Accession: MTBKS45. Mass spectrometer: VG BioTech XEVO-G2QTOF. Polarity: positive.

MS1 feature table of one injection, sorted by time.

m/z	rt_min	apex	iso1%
477.981	2.86	3.0e2	-
474.983	2.86	2.9e2	-
536.129	2.87	5.3e2	35
325.100	2.87	3.0e2	-
182.049	2.87	5.1e2	-
343.103	2.87	5.0e2	-
829.207	2.87	3.1e2	-
396.021	2.87	2.6e2	-
474.969	2.87	2.7e2	-
155.034	2.87	5.9e2	-
343.109	2.88	3.6e2	-
207.069	2.88	2.8e2	-
829.199	2.90	3.9e2	-
131.050	2.90	3.6e2	-
155.037	2.90	2.6e2	-
339.108	2.90	3.3e2	-
339.109	2.92	2.6e2	29
111.021	2.92	4.6e2	-
158.005	2.94	3.3e2	-
158.081	2.94	3.1e2	-
158.084	2.95	3.3e2	-
130.967	2.95	4.1e2	-
158.003	2.95	4.6e2	-
128.951	2.96	3.0e2	-
207.063	2.97	3.5e2	-
186.957	2.97	6.6e2	-
346.148	2.98	3.4e2	-
141.959	2.98	4.3e2	-
110.020	2.99	5.6e2	-
949.261	2.99	3.6e2	-
182.985	3.00	2.9e2	-
182.989	3.01	3.4e2	-
225.072	3.01	6.1e2	-
949.271	3.01	2.8e2	-
113.963	3.01	2.7e2	-
186.956	3.02	5.6e2	-
404.156	3.02	5.1e2	-
425.079	3.03	5.2e2	-
467.074	3.03	4.7e2	-
185.120	3.03	2.9e2	-
175.038	3.04	3.7e2	-
226.085	3.04	3.1e2	-
452.122	3.04	2.7e2	-
548.038	3.04	3.7e2	-
381.143	3.04	3.5e2	-
253.108	3.05	4.3e2	-
416.156	3.05	3.4e2	-
184.116	3.05	5.6e2	-
110.020	3.05	4.5e2	-
817.165	3.06	2.7e2	57
381.141	3.06	3.4e2	-
279.094	3.06	2.9e2	-
371.109	3.06	3.3e2	-
817.181	3.06	3.7e2	-
422.019	3.07	6.6e2	30
239.048	3.07	4.0e2	-
498.168	3.07	5.6e2	35
259.126	3.07	3.4e2	-
174.038	3.07	5.4e2	-
249.089	3.07	4.4e2	-
189.049	3.07	3.2e2	-
235.076	3.07	6.3e2	-
773.212	3.10	4.3e2	-
130.966	3.10	3.5e2	-
277.166	3.10	5.5e2	-
450.109	3.10	5.9e2	-
189.052	3.11	2.6e2	-
208.057	3.12	2.7e2	-
141.960	3.12	2.9e2	-
370.122	3.12	3.5e2	-
252.108	3.12	3.1e2	-
612.166	3.13	5.7e2	20
110.022	3.13	3.1e2	-
111.020	3.13	4.5e2	-
612.154	3.14	2.6e2	-
158.007	3.15	2.9e2	-
130.064	3.16	2.6e2	-
1137.281	3.16	3.8e2	-
141.958	3.17	3.5e2	-
182.987	3.19	3.0e2	-
219.105	3.20	3.3e2	-
111.020	3.21	5.1e2	-
158.002	3.23	3.5e2	-
112.018	3.24	2.6e2	-
422.140	3.25	5.2e2	-
779.182	3.25	2.8e2	-
208.067	3.25	3.0e2	-
186.955	3.25	4.8e2	-
744.231	3.26	2.7e2	-
597.166	3.27	3.0e2	-
440.152	3.27	2.9e2	-
434.112	3.28	4.6e2	-
113.964	3.29	2.6e2	-
110.020	3.29	6.1e2	-
130.967	3.30	4.5e2	-
128.105	3.30	3.3e2	-
353.129	3.30	3.5e2	-
374.123	3.30	6.2e2	-
174.113	3.31	4.4e2	-
186.961	3.31	3.4e2	-
